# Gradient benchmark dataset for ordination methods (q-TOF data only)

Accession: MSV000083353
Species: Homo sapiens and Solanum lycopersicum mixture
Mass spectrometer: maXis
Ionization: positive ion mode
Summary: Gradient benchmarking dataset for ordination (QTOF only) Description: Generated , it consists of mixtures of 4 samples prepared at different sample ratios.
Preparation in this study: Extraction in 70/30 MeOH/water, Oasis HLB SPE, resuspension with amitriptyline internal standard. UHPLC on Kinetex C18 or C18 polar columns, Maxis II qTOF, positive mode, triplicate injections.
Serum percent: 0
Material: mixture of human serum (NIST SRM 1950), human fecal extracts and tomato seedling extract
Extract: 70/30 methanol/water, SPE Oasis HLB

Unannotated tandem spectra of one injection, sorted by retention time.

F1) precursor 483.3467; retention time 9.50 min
productMz: [130.0700,155.9564,165.0897,166.0908,179.0671,187.0358,298.0895,319.2617,320.2629,321.1752,321.2757,342.1347,481.3634,483.3430]
intensity: [2,2,3,3,4,3,2,58,13,2,6,2,17,100]

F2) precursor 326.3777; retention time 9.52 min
productMz: [92.0549,125.1318,166.9945,169.1069,178.9637,184.2043,185.2085,186.2230,187.2243,190.0132,193.0492,248.0724,282.2816,326.3759]
intensity: [1,1,1,1,1,4,1,49,7,1,2,1,1,100]

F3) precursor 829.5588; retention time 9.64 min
productMz: [277.2128,278.2177,425.2729,426.1771,426.2742,427.2801,428.2856,461.2221,485.3618,574.3241,574.3543,609.2336,827.5429,829.5546]
intensity: [10,3,2,2,100,90,14,2,2,2,2,2,2,34]

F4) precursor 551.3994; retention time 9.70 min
productMz: [109.1010,123.1160,131.0004,149.0124,167.0215,197.1198,263.2380,319.1938,337.2035,337.2726,338.2083,355.2151,374.2557,393.2350]
intensity: [12,10,15,23,17,17,15,29,100,6,18,9,17,10]

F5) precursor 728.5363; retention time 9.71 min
productMz: [197.1199,206.1262,263.2376,319.1945,337.2044,337.2722,338.2061,374.2591,374.7611,375.2535,376.2553,377.2656,378.2695,393.2331]
intensity: [6,2,4,4,15,3,3,19,9,7,2,100,9,4]

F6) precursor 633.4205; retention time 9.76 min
productMz: [139.0861,181.0794,232.0189,253.1044,279.1186,281.1101,353.2688,357.2446,522.3473,575.4087,576.4239,631.3868,631.4597,633.4185]
intensity: [2,2,2,2,2,2,2,2,2,6,2,3,2,100]

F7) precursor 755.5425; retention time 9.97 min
productMz: [373.1306,374.3038,375.2513,376.2547,376.3218,377.2550,378.1779,401.2652,402.2708,403.2040,403.2812,404.2819,405.2953,592.4446]
intensity: [2,28,100,14,2,3,3,10,2,2,49,11,2,2]

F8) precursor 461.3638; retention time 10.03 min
productMz: [149.0978,164.0827,165.0921,166.0973,178.0992,191.1061,203.1069,204.1086,223.0638,225.0437,229.1221,281.0513,299.0617,444.3620]
intensity: [11,12,92,23,13,14,100,12,24,46,26,11,48,12]

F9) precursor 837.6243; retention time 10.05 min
productMz: [165.0945,321.2739,375.2523,376.2536,402.2746,483.3405,484.3475,485.3606,486.3618,487.3676]
intensity: [1,1,10,5,1,1,11,100,28,5]

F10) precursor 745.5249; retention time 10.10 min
productMz: [125.0202,293.2488,333.2394,375.2502,376.2529,377.2516,393.2606,394.2654,395.2703]
intensity: [3,1,3,100,27,2,98,25,3]

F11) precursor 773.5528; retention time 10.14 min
productMz: [184.0579,333.2459,375.2458,393.2604,394.2665,395.2635,399.2652,401.2641,402.2676,403.2047,403.2811,404.2859,405.2892,771.5314]
intensity: [2,3,2,100,24,5,2,4,2,3,64,19,4,2]

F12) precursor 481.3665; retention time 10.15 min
productMz: [101.0662,157.1049,165.0908,175.1100,203.1045,205.1265,225.0364,227.1029,293.2805,317.2335,321.2758,377.2627,451.3534,481.3612]
intensity: [7,8,53,8,7,14,8,24,9,8,24,8,13,100]

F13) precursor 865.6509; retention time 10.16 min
productMz: [227.1048,321.2766,322.2835,403.2806,404.2847,405.2928,483.3459,484.3495,485.2612,485.3593,486.3629,487.3662,488.3553]
intensity: [3,5,3,28,9,2,11,24,2,100,30,5,1]

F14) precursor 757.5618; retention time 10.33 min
productMz: [165.0932,379.2823,380.2823,401.1707,401.2661,402.2698,403.2706,441.2972]
intensity: [1,21,4,1,100,26,3,1]

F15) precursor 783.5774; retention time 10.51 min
productMz: [125.0215,401.2665,402.2700,403.2745,405.2982,406.3027,780.5204]
intensity: [1,100,40,7,29,5,1]

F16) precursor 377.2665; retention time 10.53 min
productMz: [95.0477,98.9767,108.0487,121.0654,121.0986,125.0157,145.1049,149.1350,171.1231,178.9811,217.0359,235.0567,311.1898,377.2666]
intensity: [14,9,9,8,9,8,9,10,8,9,11,8,11,100]

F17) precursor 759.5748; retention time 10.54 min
productMz: [345.2787,377.2657,378.2698,379.2733,401.2642,402.2697,403.2776,405.2979,406.3017,407.3026]
intensity: [1,100,21,4,4,4,1,78,20,2]

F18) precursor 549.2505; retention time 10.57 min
productMz: [165.0892,212.0332,290.1330,295.1112,301.2004,311.1855,317.1956,379.2706,490.2354,491.2337,493.2559,494.0011,521.2574,549.2494]
intensity: [2,3,1,1,1,1,2,1,5,2,2,2,10,100]

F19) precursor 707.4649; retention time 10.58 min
productMz: [223.0838,328.1484,349.2708,353.1446,377.2704,379.2804,401.2636,581.3660,582.2970,582.3788,583.3818,584.3796,705.4494,707.4612]
intensity: [3,4,12,4,6,3,4,7,4,100,44,6,4,37]

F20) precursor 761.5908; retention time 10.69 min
productMz: [135.1163,287.2715,305.2819,377.2670,378.2696,379.2808,380.2846,381.2905,405.2972,406.3011,407.3051]
intensity: [1,1,2,19,6,47,13,1,100,28,3]

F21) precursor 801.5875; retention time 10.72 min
productMz: [359.2575,360.2662,401.2645,402.2691,405.2969,406.2984,407.3012,416.2827,417.2770,418.2596,419.1734,419.2765,420.2798,421.2771]
intensity: [2,2,3,2,57,15,2,2,3,1,1,100,28,3]

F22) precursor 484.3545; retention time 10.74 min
productMz: [123.0382,147.1200,160.9958,165.0948,186.0663,187.0745,255.1228,321.2129,321.2759,322.2789,323.2889,481.3591,482.3583,484.3503]
intensity: [1,1,1,2,2,1,1,1,100,15,2,4,2,96]

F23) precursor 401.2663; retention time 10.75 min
productMz: [95.0869,109.1016,113.0601,116.9731,121.1029,125.0234,147.9562,149.9882,161.1317,281.1735,299.1914,317.1970,337.2099,401.2631]
intensity: [5,10,8,6,8,6,5,6,6,6,6,11,8,100]

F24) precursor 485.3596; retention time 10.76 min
productMz: [157.0155,165.0926,184.0074,186.0645,187.0736,321.2045,321.2768,322.2811,323.2833,482.3310,483.3422,485.3594]
intensity: [1,1,1,1,2,2,73,16,2,1,8,100]

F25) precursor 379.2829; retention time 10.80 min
productMz: [109.0990,113.0577,119.0882,123.1197,131.0851,175.0028,176.9915,185.9965,189.0055,192.9979,199.0232,225.0399,352.1678,379.2807]
intensity: [13,8,9,8,8,10,9,8,12,10,8,10,9,100]

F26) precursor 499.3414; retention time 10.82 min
productMz: [107.0798,145.1047,175.1125,177.1647,187.1467,309.0722,310.1324,318.2507,339.2888,365.1717,481.3363,482.3256,497.3357,499.3409]
intensity: [2,2,2,2,2,3,2,2,2,2,3,2,3,100]

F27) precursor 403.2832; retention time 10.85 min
productMz: [115.9639,122.0648,133.1016,162.0116,189.0072,205.9570,208.9933,245.0375,261.2423,287.9464,337.2030,343.2534,355.1953,403.2819]
intensity: [13,6,7,6,14,6,9,6,6,7,7,10,9,100]

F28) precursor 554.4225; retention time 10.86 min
productMz: [95.0846,131.0012,149.0107,167.0256,223.0512,244.1483,265.2549,321.2092,339.2210,339.2836,340.2217,357.2311,376.2681,395.2401]
intensity: [11,16,16,10,19,10,12,19,100,10,22,20,14,11]

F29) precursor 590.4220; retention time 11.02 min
productMz: [189.1240,210.1276,219.1328,321.2784,335.2249,359.2254,360.2299,377.2355,378.2407,400.2737,400.7735,401.2342,402.2384,419.2467]
intensity: [13,100,25,34,14,84,20,62,20,43,24,41,12,19]

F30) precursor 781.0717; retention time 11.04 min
productMz: [210.1276,219.1328,321.2785,359.2249,400.2739,400.7754,401.2386,401.2764,403.2813,404.2848,419.2474]
intensity: [4,3,1,1,14,6,1,2,100,15,1]

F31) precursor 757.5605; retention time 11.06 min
productMz: [377.2672,378.2676,403.2816,404.2841,405.2873]
intensity: [28,6,100,24,4]

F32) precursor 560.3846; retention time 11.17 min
productMz: [95.0499,113.0594,173.0126,183.0312,185.0258,187.0257,197.0487,199.0455,209.0828,277.2521,278.2573,295.2620,309.1721,411.2050]
intensity: [11,22,17,14,10,21,16,9,13,100,17,26,9,9]

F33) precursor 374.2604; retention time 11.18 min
productMz: [98.9766,113.0596,114.0635,116.9877,125.0211,177.0097,267.1337,277.2499,295.2618,317.2504,333.2115,351.2168,352.2264,369.2268]
intensity: [34,100,13,16,32,12,12,25,58,18,18,67,13,17]

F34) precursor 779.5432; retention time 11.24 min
productMz: [184.0729,392.2768,395.2624,399.1758,399.2482,400.2538,401.2660,403.2299,403.2828,404.2851,405.2936,481.2954,499.3104,500.3119]
intensity: [4,3,3,3,55,27,4,4,100,24,6,3,9,3]

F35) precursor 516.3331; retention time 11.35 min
productMz: [132.0440,134.0610,135.0629,144.0550,160.0404,161.0432,161.1232,178.0505,179.0532,196.0619,197.0630,238.0709,239.0722,316.1319]
intensity: [11,33,4,4,50,4,3,100,8,19,5,46,8,3]

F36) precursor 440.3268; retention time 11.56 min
productMz: [137.0583,138.0586,158.0345,159.0371,160.0476,165.0932,177.0945,189.0144,191.1049,199.0734,200.0791,305.2811,306.2831,440.3259]
intensity: [1,1,19,1,2,1,1,1,1,3,1,15,3,100]

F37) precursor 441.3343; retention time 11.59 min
productMz: [107.0850,158.0338,159.0372,160.0488,165.0921,189.1649,199.0720,200.0739,213.0909,303.2708,305.2806,306.2861,422.3187,441.3303]
intensity: [1,50,5,6,1,2,6,2,2,1,25,6,2,100]

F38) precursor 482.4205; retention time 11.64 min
productMz: [85.0298,107.0802,111.1147,123.0441,137.0571,144.1014,187.0357,192.0263,202.0600,317.2452,319.2597,320.2744,467.3456,482.4203]
intensity: [28,16,13,19,14,15,20,15,77,16,26,15,32,100]

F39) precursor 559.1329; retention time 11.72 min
productMz: [111.1054,177.0854,223.0644,224.0631,225.0669,226.0510,227.0279,227.1783,287.0130,300.0721,357.0708,409.1416,557.4163,559.1312]
intensity: [4,4,5,4,10,4,8,4,6,4,7,4,6,100]

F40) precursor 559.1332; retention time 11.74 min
productMz: [223.0621,225.0430,226.0441,227.0399,285.0046,287.0087,288.0114,300.0582,301.0595,356.0748,357.0653,358.0501,368.2232,559.1321]
intensity: [5,6,3,4,2,4,2,4,2,2,4,3,2,100]

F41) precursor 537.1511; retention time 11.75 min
productMz: [207.0366,223.0635,224.0636,225.0441,266.9985,285.0099,286.0114,299.0617,300.0622,303.0197,355.0702,356.0707,357.0711,535.2709]
intensity: [13,60,20,64,16,100,17,81,15,14,86,25,20,85]

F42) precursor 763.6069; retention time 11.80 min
productMz: [309.2590,337.2506,355.2645,356.2676,357.2797,358.2823,373.2747,379.2820,380.2856,381.2885,391.2856,407.3130,408.3146,409.3225]
intensity: [4,3,13,2,6,2,6,100,24,3,2,50,11,2]

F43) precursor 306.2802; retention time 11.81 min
productMz: [98.0632,99.0650,123.1172,124.0765,137.0531,138.1001,139.0973,147.1177,180.1079,220.8687,278.2686,278.2896,279.2733,306.2769]
intensity: [20,7,8,8,7,6,9,7,6,6,6,11,6,100]

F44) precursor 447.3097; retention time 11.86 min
productMz: [105.0709,109.0992,121.1009,149.0968,150.1001,161.1325,165.0898,189.1252,191.1083,205.1244,327.2650,387.2955,388.2855,447.3103]
intensity: [5,4,4,100,11,4,20,7,5,6,4,7,6,91]

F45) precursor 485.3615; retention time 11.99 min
productMz: [95.0496,109.0998,124.1224,237.0912,250.0892,263.1989,276.2244,278.9225,361.2744,482.3713,483.2353,483.2802,483.3455,485.3568]
intensity: [3,3,3,3,3,3,3,3,3,9,3,7,91,100]

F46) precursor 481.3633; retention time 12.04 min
productMz: [97.1051,123.0802,147.1212,149.1381,167.9590,191.1145,224.9158,224.9986,246.0339,246.8842,267.8977,331.1153,479.2526,481.3644]
intensity: [3,3,4,4,3,5,3,3,3,3,3,3,4,100]

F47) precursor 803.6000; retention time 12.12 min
productMz: [125.0225,184.0710,361.2740,362.2726,405.2972,406.3006,407.3025,421.1325,421.2022,421.2917,422.2955,423.3027,440.1449,521.1890]
intensity: [1,2,5,1,71,18,4,2,3,100,26,3,1,1]

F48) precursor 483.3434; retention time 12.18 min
productMz: [181.0933,186.0596,191.1010,227.1038,228.1094,245.1182,279.2503,319.2259,319.2620,320.2635,481.2787,481.3284,481.3653,483.3440]
intensity: [8,5,5,100,21,5,6,5,28,8,6,7,14,81]

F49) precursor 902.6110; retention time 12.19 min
productMz: [91.0531,149.1307,175.1460,255.1264,321.2644,339.2679,357.2741,445.3672,482.3362,492.3108,493.3122,494.3073,494.3358,503.3746]
intensity: [5,6,6,5,9,12,12,5,5,100,30,5,5,10]

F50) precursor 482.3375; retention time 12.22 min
productMz: [129.0689,165.0897,170.0185,186.0662,187.0741,188.0771,221.1151,227.1065,295.1204,319.2622,320.2622,339.2117,479.3452,482.3375]
intensity: [3,6,4,13,7,4,4,9,3,47,9,4,3,100]

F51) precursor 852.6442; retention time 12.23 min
productMz: [138.0476,151.0818,205.1988,305.2520,319.2617,393.2992,394.2955,400.3214,481.3376,482.3377,483.3408,484.3422,485.3197,519.2514]
intensity: [1,1,2,2,10,19,3,1,6,100,29,3,1,1]

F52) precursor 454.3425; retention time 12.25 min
productMz: [99.0508,109.0969,165.0866,165.1264,172.0470,200.2046,201.1277,224.0861,267.1190,305.2776,313.2127,347.2076,356.2680,454.3392]
intensity: [7,8,8,7,25,8,7,9,8,25,7,7,8,100]

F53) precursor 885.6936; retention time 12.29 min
productMz: [305.2808,454.3415,455.3457,456.3477,602.3953,885.6901]
intensity: [2,100,33,5,1,11]

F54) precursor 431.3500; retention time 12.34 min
productMz: [122.0716,123.0829,150.0679,151.0746,152.0826,163.0754,165.0925,175.0744,177.0914,191.1072,192.1083,221.1132,414.3485,415.3495]
intensity: [4,8,44,100,7,5,6,4,4,37,4,4,70,24]

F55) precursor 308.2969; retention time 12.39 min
productMz: [135.1171,155.9634,177.0893,197.0606,218.8664,236.8769,237.2316,237.8760,301.1741,308.2961]
intensity: [6,7,6,5,20,18,6,7,6,100]

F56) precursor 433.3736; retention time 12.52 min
productMz: [123.0803,150.0683,151.0757,152.0837,153.0811,165.0941,177.0872,189.0916,191.1055,192.1107,203.1056,205.1225,414.3489,415.3456]
intensity: [6,10,100,11,4,8,6,5,36,5,4,10,10,4]

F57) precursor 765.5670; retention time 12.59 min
productMz: [215.1763,221.1553,247.1693,309.2575,310.2609,337.2506,355.2611,356.2643,357.2797,358.2834,373.2737,374.2738,391.2851,392.2833]
intensity: [6,8,6,57,14,20,77,16,100,23,88,24,32,11]

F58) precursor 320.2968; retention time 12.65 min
productMz: [111.1136,112.0773,123.1164,138.0945,139.9842,145.0981,147.1194,148.9626,150.0921,153.0399,167.1306,171.0072,196.1691,320.2949]
intensity: [6,8,10,11,5,7,5,8,5,10,7,6,7,100]

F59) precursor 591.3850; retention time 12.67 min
productMz: [104.1071,142.9383,184.0735,204.0494,206.0627,207.0681,218.0657,307.0737,308.0731,470.3472,471.3481,472.3450,573.3706,575.3737]
intensity: [12,36,7,33,100,11,10,49,8,80,29,6,12,6]

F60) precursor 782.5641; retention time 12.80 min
productMz: [126.0218,184.0739,201.1632,208.0642,211.1491,229.1552,339.2697,370.3126,371.3134,423.3018,464.2836,465.2886,466.2900,524.5057]
intensity: [9,48,12,9,9,10,33,20,8,9,100,35,9,35]

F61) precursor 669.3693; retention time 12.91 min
productMz: [286.0269,288.0298,306.2793,307.2818,318.0544,320.0506,346.0830,348.0798,364.1024,366.0922,407.1337,496.4828,622.0220,669.3613]
intensity: [16,3,100,22,20,4,6,3,6,3,3,3,4,8]

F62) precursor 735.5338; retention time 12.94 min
productMz: [135.1204,151.0784,166.0836,413.3391,592.4368,593.4435,594.4542,610.4468,611.4507,612.4561,717.5169,718.5207,719.5284,735.5298]
intensity: [4,6,4,5,100,37,7,82,23,8,82,41,12,51]

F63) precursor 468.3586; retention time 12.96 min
productMz: [93.0732,107.0883,157.0991,186.0657,188.0804,189.0879,197.0199,202.9141,209.0725,305.2825,306.2889,356.2917,363.0499,468.3551]
intensity: [3,5,3,19,3,3,3,3,3,13,7,3,3,100]

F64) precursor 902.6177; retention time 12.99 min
productMz: [236.0901,321.2547,339.2685,340.2725,357.2754,358.2815,382.2000,492.3116,493.3124,494.3153,510.3253,848.5775,866.5963,884.6060]
intensity: [3,4,16,3,8,3,2,100,31,7,3,4,4,2]

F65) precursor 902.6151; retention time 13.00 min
productMz: [215.1796,236.0905,321.2585,339.2690,340.2723,357.2789,492.3113,493.3148,494.3167,510.3214,848.5847,866.5928,884.6035,902.6086]
intensity: [2,3,6,15,4,8,100,34,5,5,4,4,4,3]

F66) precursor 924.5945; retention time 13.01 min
productMz: [109.1026,130.0707,168.0964,261.1521,315.2026,449.4166,484.3571,493.3149,532.3077,533.3140,616.4507,921.9948,923.0169,924.5952]
intensity: [2,2,2,2,1,2,2,2,9,2,1,7,3,100]

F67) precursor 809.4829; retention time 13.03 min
productMz: [180.1023,181.1032,184.0722,285.1219,297.1223,303.1713,304.1737,462.2068,487.2988,489.3115,501.3143,586.2806,666.3943,791.4775]
intensity: [96,18,49,26,16,100,20,14,18,19,29,21,19,14]

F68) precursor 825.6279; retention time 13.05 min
productMz: [215.1780,241.1960,253.1963,287.2032,289.2147,339.2647,357.2773,358.2844,379.2956,397.3090,398.3140,399.3278,415.3141,771.5963]
intensity: [3,3,4,3,3,2,17,3,5,100,20,4,4,2]

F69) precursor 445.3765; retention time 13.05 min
productMz: [137.0953,149.0966,164.0833,165.0911,166.0951,177.0921,189.0921,191.1064,203.1051,205.1221,217.1212,231.1406,428.3660,429.3683]
intensity: [6,6,22,100,11,7,7,12,8,19,4,9,14,4]

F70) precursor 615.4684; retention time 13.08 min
productMz: [109.0692,125.0971,125.1331,149.1351,165.0966,165.1238,181.1304,195.1058,253.0468,317.2079,335.2224,336.2257,597.4447,613.4449]
intensity: [23,29,22,23,21,23,29,27,24,28,100,43,30,33]

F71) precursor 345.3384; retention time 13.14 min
productMz: [98.0993,105.0303,112.0760,121.0522,131.0885,150.1148,151.0993,152.1052,176.9897,220.1779,220.8789,236.1989,260.0323,318.3264]
intensity: [71,79,63,56,100,58,60,58,82,55,52,55,63,58]

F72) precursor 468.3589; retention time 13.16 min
productMz: [159.0703,160.0751,161.0772,175.0889,177.0971,186.0657,187.0697,204.0766,227.0941,285.1909,305.2805,306.2855,465.3801,468.3580]
intensity: [1,7,1,1,1,30,5,2,1,2,10,3,1,100]

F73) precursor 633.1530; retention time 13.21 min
productMz: [223.0658,224.0674,225.0574,285.0105,287.0055,299.0614,300.0651,301.0597,355.0689,356.0706,357.0674,358.0667,361.0270,633.1503]
intensity: [5,4,8,6,4,7,5,4,6,6,9,3,4,100]

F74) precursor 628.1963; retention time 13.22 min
productMz: [223.0641,224.0642,225.0441,266.9986,281.0513,285.0096,286.0105,299.0609,300.0633,355.0691,356.0712,357.0678,359.0277,371.1030]
intensity: [63,13,40,10,11,54,15,66,18,100,35,23,27,16]

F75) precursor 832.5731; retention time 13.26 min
productMz: [184.0755,262.2555,280.2647,281.2656,313.2745,314.2764,357.2801,358.2809,360.2255,422.3293,423.3429,654.4834,672.4993,673.4991]
intensity: [8,14,13,6,100,19,8,6,19,24,6,14,30,10]

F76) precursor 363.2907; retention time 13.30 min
productMz: [95.0865,109.0670,109.1047,119.0856,122.0760,123.0782,123.1168,136.0710,179.1431,180.1463,205.1915,206.1926,331.2656,332.9415]
intensity: [6,9,4,7,7,13,4,4,100,15,5,4,5,4]

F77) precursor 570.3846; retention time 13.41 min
productMz: [149.0956,164.9215,182.0505,184.0433,194.0498,196.0654,250.1148,284.2981,311.2996,502.3225,503.3242,514.3267,515.3262,570.3900]
intensity: [6,8,100,6,33,39,34,6,8,35,9,17,9,28]

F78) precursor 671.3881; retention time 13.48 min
productMz: [184.0715,223.1647,273.8831,277.1830,290.0346,306.2790,307.2810,316.0780,334.0838,357.1969,639.3524,641.3674,668.4361,668.5720]
intensity: [10,7,5,11,6,100,19,7,18,5,12,5,6,5]

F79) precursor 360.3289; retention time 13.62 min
productMz: [81.0724,95.0855,107.0495,121.0679,123.1064,124.1233,136.1111,149.0912,195.0836,206.1364,236.2019,306.2898,332.3350,360.3283]
intensity: [5,7,6,5,5,7,7,6,5,7,6,7,7,100]

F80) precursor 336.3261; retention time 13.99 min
productMz: [83.0873,97.0660,111.0800,121.0967,138.0626,142.1186,149.1325,163.1469,177.0862,198.0648,228.9039,254.8681,296.3283,336.3249]
intensity: [7,6,6,8,5,5,5,11,5,6,5,5,6,100]

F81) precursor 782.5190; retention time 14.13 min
productMz: [126.0555,184.0725,185.0764,207.0011,210.2204,211.2226,221.0814,233.1699,238.2538,266.2817,286.0690,452.2363,480.2574,508.2932]
intensity: [11,100,12,10,42,13,10,9,27,29,30,25,12,20]

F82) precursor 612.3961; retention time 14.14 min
productMz: [182.0489,183.0513,184.0453,194.0496,196.0661,250.1116,496.3055,502.3167,544.3289,545.3354,546.3354,556.3305,557.3261,612.3953]
intensity: [100,9,5,17,25,26,4,5,26,10,6,32,7,44]

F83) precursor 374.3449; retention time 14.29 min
productMz: [84.0789,86.0954,93.0686,95.0912,109.1031,112.0750,123.1206,131.0821,140.1054,200.9728,247.9369,248.1971,295.1169,374.3420]
intensity: [5,5,7,6,5,8,5,6,5,5,5,5,5,100]

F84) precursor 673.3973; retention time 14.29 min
productMz: [208.0638,260.0475,288.0449,308.2947,309.2952,316.0732,334.0853,335.0899,336.0810,355.2666,494.4946,641.3704,642.3762,671.4676]
intensity: [4,5,4,100,24,5,13,4,3,6,6,10,4,3]

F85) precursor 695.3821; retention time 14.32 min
productMz: [95.0867,229.1591,321.2381,326.3105,327.3142,345.2557,524.5108,534.5205,535.5200,552.5339,553.5375,554.5513,693.5105,695.3777]
intensity: [7,6,7,9,18,6,16,8,10,100,75,8,16,32]

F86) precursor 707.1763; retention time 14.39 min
productMz: [184.0727,299.0625,299.2564,301.0610,309.2515,355.0610,356.0748,357.0630,357.2689,373.1035,596.4671,686.5115,705.5291,707.1702]
intensity: [22,11,7,9,7,9,8,9,9,7,7,9,10,100]

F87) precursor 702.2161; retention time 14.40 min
productMz: [184.0737,223.0632,225.0436,281.0490,285.0090,299.0647,300.0636,355.0716,356.0687,357.0685,359.0288,360.0270,371.1006,429.0913]
intensity: [40,36,20,12,24,53,21,100,28,20,38,17,21,17]

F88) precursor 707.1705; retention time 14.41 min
productMz: [184.0712,223.0610,285.0109,287.0023,299.0610,300.0677,301.0577,355.0697,356.0700,357.0673,358.0580,360.0301,361.0247,707.1668]
intensity: [5,7,6,5,9,5,6,4,6,17,4,7,9,100]

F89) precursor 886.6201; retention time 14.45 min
productMz: [175.1496,203.1783,236.0915,323.2759,341.2809,342.2898,357.2833,358.2782,494.3258,495.3288,496.3350,850.5908,851.6055,884.6086]
intensity: [4,4,5,5,20,5,18,5,100,29,8,4,4,92]

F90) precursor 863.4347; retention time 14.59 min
productMz: [239.0313,264.2657,265.1694,284.3006,374.0271,522.5366,540.5293,662.2646,679.4814,695.3475,695.5209,696.5238,697.4859,697.5276]
intensity: [4,5,3,5,3,7,5,4,3,3,100,45,4,10]

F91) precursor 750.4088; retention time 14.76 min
productMz: [151.1483,165.0941,195.0646,342.2040,342.2981,345.1817,404.1044,709.3824,710.3223,710.3851,711.3837,712.3723,748.4393,750.4072]
intensity: [5,5,7,5,8,5,5,100,5,54,52,11,18,5]
